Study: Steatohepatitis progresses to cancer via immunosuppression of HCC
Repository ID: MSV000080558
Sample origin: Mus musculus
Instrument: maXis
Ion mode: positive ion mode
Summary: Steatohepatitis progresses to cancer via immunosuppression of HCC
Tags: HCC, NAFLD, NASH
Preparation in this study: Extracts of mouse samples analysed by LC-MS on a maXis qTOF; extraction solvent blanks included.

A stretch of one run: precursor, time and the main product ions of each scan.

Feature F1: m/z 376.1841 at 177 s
376.1830 100
86.0991 15
279.1310 14
116.0706 12
120.0821 11
374.1916 8
344.1328 6
360.8713 6
129.0726 6
261.1580 5
374.6697 5
280.1445 4
340.3048 4
136.0742 4
215.1400 4
234.1294 4
166.0492 4
294.9373 4
244.1293 4
171.1219 4
263.1373 4
335.1715 4
175.1176 4
343.1642 4
349.1554 4
356.9474 4
172.1159 3
361.9216 3

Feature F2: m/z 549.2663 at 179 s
549.2658 100
547.3025 23
213.1234 21
187.1048 17
546.2910 17
120.0813 17
86.0977 13
104.0568 13
401.1637 13
526.5151 13
530.1902 13
287.1349 12
272.1441 12
445.2119 11
219.1373 11
229.1500 11
254.1387 11
243.1297 10
282.1365 10
166.0630 10
115.9578 10
136.0777 10
202.0773 10
547.2609 10
203.1021 10
205.1017 10
251.1461 9
269.0915 9

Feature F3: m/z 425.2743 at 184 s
425.2705 100
120.0840 57
211.1411 44
310.2106 42
183.1491 38
213.1242 34
86.0997 27
136.0742 25
307.1581 24
162.0899 21
144.0790 21
116.0663 20
201.1328 18
311.2233 17
122.0765 17
219.1466 16
143.1164 15
159.0934 15
423.0838 15
110.0721 14
145.0616 14
185.0971 14
265.1540 14
423.1959 14
423.2545 14
160.0930 14
423.2126 14
391.2316 13

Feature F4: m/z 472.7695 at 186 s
472.7681 100
229.1572 60
86.0972 52
428.2615 52
214.1605 30
215.1401 30
242.1489 23
116.0702 21
211.1432 18
101.0731 18
352.1963 15
470.2157 15
261.1452 15
232.1448 15
197.1225 12
216.1389 12
331.2040 12
410.2480 12
136.0732 11
260.1667 11
119.0508 11
310.1696 11
453.2139 11
470.7676 11
231.1101 11
265.1199 11
267.1322 11
358.1891 11

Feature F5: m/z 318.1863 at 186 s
86.0974 100
197.1049 48
171.1083 43
316.2041 41
205.1004 39
159.0889 38
130.0924 37
169.1401 37
84.0824 36
201.1217 36
173.0904 35
125.0376 34
243.1093 34
129.1030 33
244.1656 33
203.0506 32
293.0866 32
167.0021 31
307.6800 31
139.0389 30
235.0949 30
302.1513 30
181.0291 29
198.0998 29
275.0238 29
285.1085 29
301.1086 29
131.0746 28

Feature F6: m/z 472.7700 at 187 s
472.7713 100
229.1563 45
428.2606 40
243.1361 34
86.0991 32
214.1568 30
120.0809 24
101.0723 22
352.1996 20
242.1450 19
429.2568 18
470.2981 17
370.2074 17
471.2067 17
197.1301 16
261.1412 16
183.1507 13
201.1204 13
358.1954 13
344.1363 12
185.1630 12
215.1145 12
437.2576 12
470.2219 12
277.1292 11
171.1106 11
308.1564 11
230.1611 10

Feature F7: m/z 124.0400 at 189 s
124.0394 100
78.0350 7
84.9589 6

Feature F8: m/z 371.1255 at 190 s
166.0870 100
291.1706 50
148.0753 25
371.1289 9
273.1581 8
292.1726 8
120.0822 7
86.0975 7
167.0884 7
369.2508 6
227.1761 5
100.0778 5
255.1577 5
217.1641 4
225.1028 4
297.1977 4
200.0299 4
140.0755 4
211.1474 4
265.2268 4
323.1266 4
99.0866 4
291.0838 4
228.0197 3
243.7335 3
164.0676 3
199.1785 3
240.1169 3

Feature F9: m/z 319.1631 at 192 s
319.1600 100
257.1595 28
222.1124 23
301.0720 21
301.1493 21
209.0425 19
313.0797 17
86.0980 16
120.0813 15
215.1463 14
300.1566 14
221.1216 13
303.1721 13
132.0435 13
238.0548 13
250.1856 13
136.0770 12
159.1328 12
280.1553 12
130.0676 11
283.1312 11
150.0963 10
122.0594 10
178.0909 10
133.0684 10
299.1998 10
146.0606 9
217.1410 9

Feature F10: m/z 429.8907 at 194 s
86.0986 100
120.0828 75
147.1144 38
195.0862 33
279.1010 33
170.0579 32
216.1205 32
197.1300 31
159.0921 31
332.1540 30
427.2318 30
136.0786 27
424.2294 27
394.7074 25
169.1005 25
116.0717 24
235.1066 22
423.2055 21
385.1752 20
206.0529 20
231.1783 19
280.0904 19
281.0871 19
302.1646 19
351.2041 19
358.1760 19
423.2249 19
185.1683 19

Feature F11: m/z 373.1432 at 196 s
168.1028 100
293.1845 85
229.1570 61
150.0894 53
166.0892 29
291.1742 25
244.1083 25
239.1310 22
148.0766 21
245.1315 20
371.1782 19
328.1908 18
246.0806 17
104.0805 17
263.1382 17
273.1498 16
359.1805 16
187.0902 16
216.1016 16
263.1821 14
342.0910 14
366.2084 14
166.0727 13
203.0233 13
314.1251 13
353.2214 13
353.2531 13
129.0534 13

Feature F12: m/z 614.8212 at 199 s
614.8257 100
200.1004 29
201.1244 28
513.7479 24
215.1410 23
183.0808 21
203.1397 19
252.1624 19
86.0971 17
200.1394 16
245.1306 16
303.1767 16
606.8088 15
570.7960 15
209.0923 14
359.1315 14
236.0588 14
120.0801 13
606.3148 13
147.1105 13
601.8441 13
611.2814 13
141.1030 12
556.3060 12
453.2086 12
611.8347 12
227.1582 12
613.2746 12

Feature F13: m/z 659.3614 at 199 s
659.3642 100
242.1522 24
86.0977 15
656.3782 13
657.3829 11
229.1523 10
385.1757 9
197.1265 9
657.3425 8
519.1275 7
343.1667 6
303.1634 6
284.1216 6
444.2610 6
131.1190 6
571.3196 6
171.1141 6
235.1133 6
443.2559 6
378.2018 6
249.1576 5
427.1945 5
202.1383 5
180.1028 5
187.1098 5
187.1502 5
227.0965 5
576.7589 5

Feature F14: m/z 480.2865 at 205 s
227.1748 100
199.1801 93
480.2881 72
86.0980 62
477.8112 52
340.2561 52
477.3053 48
185.1658 41
284.1257 41
213.1578 32
359.1044 30
364.2211 27
478.3032 26
364.7277 22
155.0820 21
397.2067 20
379.1579 18
116.0732 18
369.2146 16
228.1315 16
455.1953 15
200.1391 14
300.1505 14
360.1955 14
477.2455 14
256.1382 14
183.1463 14
136.0782 13

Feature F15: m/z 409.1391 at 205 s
327.1653 100
202.0823 77
148.0724 31
325.1508 28
203.0901 17
86.0978 16
407.2222 13
238.1269 12
339.2213 12
328.1754 12
371.1483 11
120.0824 11
325.2030 11
392.1529 11
251.1406 10
354.2024 10
393.2324 10
399.7657 10
356.1520 9
375.2082 9
351.6835 9
363.1841 9
128.1125 9
152.0971 9
326.1381 9
339.1802 9
141.0670 8
181.1017 8

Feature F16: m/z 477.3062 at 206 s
477.3102 100
86.0969 89
227.1734 87
199.1797 74
340.2592 40
180.1024 28
228.1727 28
120.0832 26
155.0824 26
397.2113 25
307.6806 23
360.1884 23
284.1236 20
205.0898 19
191.1136 18
136.0749 17
200.1326 17
129.1060 17
200.1844 17
364.7161 17
394.2330 17
218.1509 15
362.1997 15
213.1245 15
233.1556 15
229.1608 14
237.0907 14
293.1437 14

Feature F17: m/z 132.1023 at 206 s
86.0983 100
132.1032 56
104.0130 14
118.0552 8

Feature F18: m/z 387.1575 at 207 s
180.1019 100
181.1034 13
305.1836 12
303.1684 8
120.0794 6
306.1900 4
126.0913 3
121.0888 3
124.0750 3
182.1074 3
304.1707 2

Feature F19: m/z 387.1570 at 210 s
180.1023 100
305.1861 45
385.2300 9
273.1281 8
134.0979 8
303.1720 8
126.0904 8
306.1955 8
120.0815 7
181.1082 6
132.1015 6
385.1762 6
287.1920 5
379.6962 5
351.2144 4
376.6736 4
308.1004 4
141.0556 4
249.1145 4
136.0811 4
214.1289 4
286.1112 4
363.6523 4
178.1018 4
300.1135 4
167.1698 3
175.0795 3
118.0870 3

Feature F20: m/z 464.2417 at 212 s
464.2385 100
86.0982 52
120.0820 35
379.1458 27
236.1402 23
171.1065 21
203.1222 21
317.1653 20
368.1894 20
449.1877 20
229.1576 18
350.2044 17
300.1960 17
367.1887 17
434.7034 17
448.2450 17
129.0975 16
461.2602 16
339.1566 15
439.3326 15
462.2779 15
329.2526 14
316.2198 14
236.0547 14
407.7064 14
456.2172 14
272.1376 13
132.0991 13

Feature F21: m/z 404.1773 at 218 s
404.1785 100
187.1442 35
386.1637 34
86.0991 34
349.9543 28
229.1566 27
230.1547 24
116.0677 23
357.2335 19
215.1375 18
175.1221 16
357.1710 16
251.1512 16
169.0965 14
101.0718 14
292.1945 14
237.1714 13
260.1963 13
273.1167 13
387.2459 13
325.1478 13
199.0970 13
221.1058 12
267.2077 12
271.2126 12
275.1255 12
138.0654 11
141.1017 11

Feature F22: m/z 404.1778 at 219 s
404.1754 100
229.1561 76
187.1414 47
387.2458 40
116.0744 36
349.6992 28
339.2214 28
349.9509 26
211.1458 26
104.0506 23
230.1244 23
402.2495 21
402.1935 18
364.1758 18
151.0903 17
276.8576 17
386.1960 16
195.1078 15
290.1192 15
99.0414 15
110.0701 15
120.0789 15
215.1391 15
210.1054 15
141.0984 14
192.0783 14
237.1501 14
171.1143 13

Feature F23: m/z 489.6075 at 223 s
173.1291 100
201.1234 42
136.0774 39
173.0920 33
86.0984 22
175.0907 19
187.1036 18
247.0775 17
202.1270 17
484.2694 16
104.0554 14
128.1087 12
456.2532 12
301.1295 11
215.1053 10
199.1432 10
229.1554 10
163.0745 10
367.9839 9
174.1328 9
471.2032 9
483.9423 9
130.0670 9
251.1180 8
145.1009 8
348.1559 8
387.2495 8
235.1448 8

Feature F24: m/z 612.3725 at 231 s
612.3661 100
187.1082 57
86.0996 54
120.0804 50
185.1641 29
345.1798 29
177.1035 28
610.3134 27
227.1057 26
467.2424 26
542.2604 25
287.1384 25
242.1530 23
409.2904 23
431.2624 23
211.1384 22
609.3525 22
180.1049 21
335.2391 21
197.1255 20
475.1786 18
185.1408 18
478.2583 18
546.6428 17
318.1682 17
215.1424 16
459.7346 16
567.3964 16

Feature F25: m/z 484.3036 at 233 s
484.3065 100
482.3041 14
203.0520 13
156.0768 10
233.1346 8
213.1295 6
213.1076 6
99.0833 5
464.2577 5
481.9967 5
482.2294 5
131.0838 5
233.1643 5
168.1073 5
471.7672 4
187.1424 4
468.2507 4
403.1868 4
419.1902 4
287.1164 4
123.0808 4
244.0774 4
464.3549 4
181.1341 4
254.1099 4
311.2086 4
334.1444 4
415.1978 4

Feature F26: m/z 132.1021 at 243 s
86.0987 100
132.1033 96
90.9477 10
92.9054 8
109.0020 6

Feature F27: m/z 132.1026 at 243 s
132.1017 100
86.0975 73
85.9130 7
122.0188 5
113.9664 4

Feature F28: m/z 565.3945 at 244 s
565.3989 100
120.0810 8
563.3572 6
215.1391 5
229.1494 5
86.0970 5
169.0985 4
116.0666 4
122.0708 4
406.2963 4
562.6251 4
244.1477 4
175.1167 3
180.1008 3
562.3427 3
136.0743 3
132.1048 3
473.8789 3
487.3535 3
513.3555 3
407.2724 3
470.1826 3
112.0785 3
266.0649 3
173.0961 3
514.8516 3
484.2991 3
562.2736 3

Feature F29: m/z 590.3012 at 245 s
213.1224 100
343.1643 78
590.2985 60
344.1754 59
554.2468 37
120.0804 28
588.3325 21
231.1211 20
536.2528 19
468.2459 18
467.2367 16
185.0982 13
214.1216 12
464.2206 12
84.0816 12
449.2289 12
217.1173 11
555.2690 10
186.0859 10
245.1310 10
196.1447 10
324.1597 10
360.1835 10
432.2944 10
285.1624 9
302.1603 9
322.1216 9
215.1348 9

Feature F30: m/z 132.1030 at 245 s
86.0976 100
132.1011 99
113.9643 12
122.0226 7
129.0661 5

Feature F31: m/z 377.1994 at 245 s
277.2182 100
278.2216 32
189.1111 29
259.2082 26
99.0819 26
336.2259 20
161.1315 19
253.2110 19
257.1948 18
333.7180 17
364.2139 16
375.3650 16
171.1070 15
375.2822 15
230.1517 15
272.2043 15
231.2103 14
375.1505 14
203.1445 14
361.7166 14
362.1978 14
138.0630 14
152.1524 14
295.2268 14
163.1138 13
341.2007 13
321.1718 13
222.1521 12

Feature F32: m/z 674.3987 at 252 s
674.3993 100
187.1441 97
215.1384 34
120.0819 32
536.2327 27
506.3638 23
231.0783 22
141.0670 22
671.9214 22
459.1949 21
286.1885 21
350.1612 20
672.4180 19
213.1190 19
233.1624 19
543.5715 19
332.1503 18
395.2490 18
343.1840 18
494.2722 18
426.1779 17
343.0901 17
523.2546 17
185.0871 16
414.2041 16
592.4870 16
514.1172 16
667.8631 16

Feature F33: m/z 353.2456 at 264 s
353.2503 100
351.2117 52
211.1471 49
333.1430 29
157.0994 27
335.2379 23
317.2219 20
263.2321 19
139.0548 17
347.6696 16
266.1328 16
263.1580 15
209.1522 14
182.0970 14
302.1842 14
304.2034 14
133.0648 14
169.1020 14
185.1306 14
253.1620 14
131.0789 13
153.0845 12
237.1454 12
271.1619 12
305.1497 12
275.0681 12
318.1028 12
143.0872 12

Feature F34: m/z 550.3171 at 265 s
550.3162 100
547.3593 16
548.3597 8
481.2464 6
200.1051 6
243.1125 5
180.1010 5
535.2609 5
200.1352 5
246.1079 5
233.1593 5
547.2928 5
145.1019 5
531.3427 4
156.0788 4
409.2088 4
413.2893 4
311.1998 4
196.1256 4
431.3160 4
499.2587 4
468.2986 3
527.2560 3
399.1653 3
201.1324 3
339.1600 3
511.8338 3
299.1543 3

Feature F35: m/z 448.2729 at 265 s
448.2773 100
431.3173 66
395.2901 59
95.0517 45
157.1015 40
217.1275 38
289.2151 35
125.0959 31
270.2125 30
294.1325 30
441.1508 29
406.1919 28
176.1106 28
413.3164 28
436.7526 27
287.1986 26
305.1593 26
414.3171 26
291.1974 24
388.2713 24
405.2008 24
210.1490 23
249.1569 23
445.2451 23
446.2616 23
151.1549 22
173.0978 22
309.2160 22

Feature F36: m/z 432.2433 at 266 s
432.2476 100
335.1932 13
236.1243 10
289.1835 9
389.2599 8
417.3448 8
430.3125 8
371.2598 6
336.0927 5
415.2369 5
215.0680 5
353.2401 5
412.1862 5
273.1907 4
290.1956 4
275.2076 4
333.2223 4
336.1883 4
116.0761 4
220.1670 4
175.1095 4
418.3560 4
146.0326 4
213.1650 4
264.1674 4
301.2550 4
430.2244 4
192.1145 4

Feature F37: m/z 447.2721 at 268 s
447.2703 100
445.2509 29
353.2495 24
389.2706 19
412.2868 18
413.2939 18
445.3003 18
339.2273 15
355.2587 14
237.1447 14
119.0841 13
133.0997 13
148.1179 12
371.2383 11
271.2090 11
291.2113 11
373.2652 11
395.3058 10
238.1414 10
246.1927 10
109.1026 10
155.1058 9
179.1047 9
305.1464 9
169.0490 9
365.2051 9
199.1141 9
355.2222 9

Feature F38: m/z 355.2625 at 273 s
355.2609 100
353.2528 32
135.1160 31
213.1616 31
353.2278 30
323.0921 27
119.0841 20
131.0855 20
159.1152 20
247.1677 17
271.1670 17
209.1352 15
335.6967 15
342.9489 15
299.1174 14
189.1705 14
199.0927 14
226.8540 14
232.1758 14
81.0729 13
201.1693 13
252.1848 13
301.1574 13
100.9067 12
101.0601 12
133.0997 12
305.1938 12
120.0804 11

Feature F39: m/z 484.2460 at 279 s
359.1577 100
484.2469 71
369.2439 52
450.2692 45
360.1631 36
197.1341 27
464.2792 27
180.1014 23
351.2383 23
339.2628 21
465.2917 21
331.1691 18
482.2247 18
201.1645 18
482.2890 17
93.0703 17
353.2464 16
361.1744 15
371.2568 14
468.2675 13
261.1685 13
159.0816 12
446.2851 12
253.1950 12
288.1611 12
225.1019 12
257.1871 12
271.1113 12

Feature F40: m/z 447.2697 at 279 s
447.2666 100
430.2934 31
337.2534 28
445.2550 28
295.1983 26
105.0705 19
431.3109 19
165.0910 17
195.0997 16
133.1021 15
401.1539 14
157.0947 14
353.2467 14
358.2269 13
213.1573 12
221.1611 12
299.1857 12
433.2821 12
197.1331 12
255.1656 12
429.2993 12
281.1486 11
219.1127 11
251.0977 11
391.2962 11
128.0621 10
219.1446 10
267.0830 10

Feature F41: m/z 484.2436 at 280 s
359.1617 100
369.2435 59
371.2556 57
484.2427 46
450.2695 40
464.2850 38
482.2362 25
372.2542 21
360.1650 20
331.1595 19
338.2685 18
379.2652 16
132.1004 15
354.2503 15
482.3113 15
447.2793 15
481.2275 15
271.1474 14
343.1266 14
464.2416 14
180.1026 13
353.2533 13
211.1486 13
463.2783 13
370.2456 12
465.2474 12
482.2776 12
355.2649 12

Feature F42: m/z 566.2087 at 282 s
543.1918 100
445.2262 50
427.2138 39
544.1943 36
446.2294 20
525.1768 19
463.2316 16
563.3586 10
545.1895 10
526.1827 9
428.2167 8
409.1997 8
563.3226 7
464.2354 7
447.2320 6
549.2141 6
563.2151 5
355.2607 5
564.3098 5
543.0754 5
547.1809 4
433.2354 4
525.5482 4
429.2203 4
477.2011 4
124.0879 4
373.2719 3
546.1955 3

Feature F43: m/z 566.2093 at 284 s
543.1941 100
445.2249 58
427.2161 37
545.1960 19
544.1912 18
409.2038 18
525.1812 18
446.2342 14
526.1882 13
463.2349 11
428.2097 8
371.2495 7
373.2731 6
447.2208 6
429.2249 6
527.1987 6
564.3651 5
563.3433 5
411.2431 5
243.1766 4
132.1031 4
353.2438 4
506.7018 4
464.2419 3
155.0821 3
563.2161 3
563.2948 3
176.0807 3

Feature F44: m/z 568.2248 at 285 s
545.2089 100
527.1973 63
411.2204 56
447.2406 31
429.2319 30
543.1917 23
427.2172 17
445.2268 15
546.2101 14
528.2078 13
355.2657 13
393.2064 12
465.2499 12
412.2254 11
547.2138 11
509.1883 10
544.1932 9
430.2354 9
448.2428 8
373.2684 8
525.1859 7
529.1974 6
464.2408 5
568.2164 4
394.2131 4
491.1801 4
409.2014 4
466.2506 4

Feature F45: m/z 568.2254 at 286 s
545.2089 100
527.1978 50
411.2200 36
447.2423 29
429.2308 26
546.2084 19
393.2104 17
528.1983 16
355.2617 12
412.2255 10
547.2112 9
491.1731 8
465.2544 8
430.2347 7
445.2239 7
448.2469 7
543.1964 6
509.1812 5
373.2741 4
529.1910 3
544.1938 3
394.2039 3
409.2010 3
427.2177 3
510.1821 3
375.1943 2
527.1454 2
531.1889 2

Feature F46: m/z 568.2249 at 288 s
545.2095 100
527.1995 58
411.2210 40
429.2319 33
447.2407 25
528.2021 17
546.2139 17
393.2092 16
412.2231 12
465.2521 9
448.2454 8
430.2351 8
509.1863 8
394.2109 7
547.2141 5
445.2277 5
543.1978 4
491.1807 3
466.2501 3
449.2498 3
529.2031 3
427.2139 3
549.2036 2
409.2073 2
373.2689 2
391.1984 2
355.2525 2
548.2061 2

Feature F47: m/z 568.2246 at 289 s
545.2084 100
527.1970 62
411.2197 35
429.2310 27
546.2112 25
528.2031 22
447.2396 20
393.2129 16
509.1939 12
412.2239 11
547.2097 9
465.2521 7
430.2376 5
394.2167 4
448.2383 4
543.1926 4
491.1732 4
510.1912 3
529.1904 3
409.2129 2
355.2590 2
413.2147 2
568.2290 2
563.2244 2
531.1981 2
566.3804 2

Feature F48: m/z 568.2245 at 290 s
545.2072 100
527.1973 67
411.2199 61
429.2300 41
393.2083 34
447.2389 29
546.2127 21
528.1999 20
509.1873 11
412.2246 10
465.2519 10
448.2448 9
547.2063 8
430.2379 8
491.1779 7
394.2099 6
355.2659 5
510.2014 5
543.1850 4
545.1365 4
531.1918 3
529.2094 3
566.3760 3
161.1333 2
467.2594 2
525.1751 2
378.1840 2
445.2376 2

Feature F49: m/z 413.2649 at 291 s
413.2645 100
195.1030 6
393.2175 4
350.2526 4
390.1555 4
101.0721 3
172.1325 3
179.1137 3
183.0829 3
356.2664 3
377.2457 3
107.0843 3
374.2817 3
231.1485 3
234.1186 3
300.1213 3
99.0430 3
391.2164 3
407.2573 3
241.1281 3
279.2211 3
154.1234 3
178.1662 3
188.0827 3
204.0983 3
239.1574 3
249.1597 3
184.0740 3

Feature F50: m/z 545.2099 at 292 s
545.2135 100
411.2213 72
527.1996 50
447.2393 40
355.2580 30
525.1589 26
429.3026 20
543.1595 18
409.1816 17
412.2249 16
509.1999 16
427.2027 16
393.2009 14
465.2570 14
429.2281 13
173.1290 13
131.0825 12
528.2025 11
247.1688 11
282.9612 10
375.1942 10
429.1979 10
258.1246 10
461.2118 10
300.2743 10
496.2374 10
95.0843 8
168.1096 8

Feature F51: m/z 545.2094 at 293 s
527.1995 100
545.2089 79
355.2616 53
411.2237 47
429.3030 47
528.1959 36
447.2384 35
429.2242 34
373.2772 32
427.1995 31
409.1935 28
393.2061 22
253.1906 22
412.2241 21
487.2160 20
520.2454 18
164.1561 16
489.3240 16
525.1308 16
229.1688 16
491.1897 16
425.1804 14
516.2858 14
300.2895 14
543.3282 13
430.3118 13
478.2430 13
498.5179 12
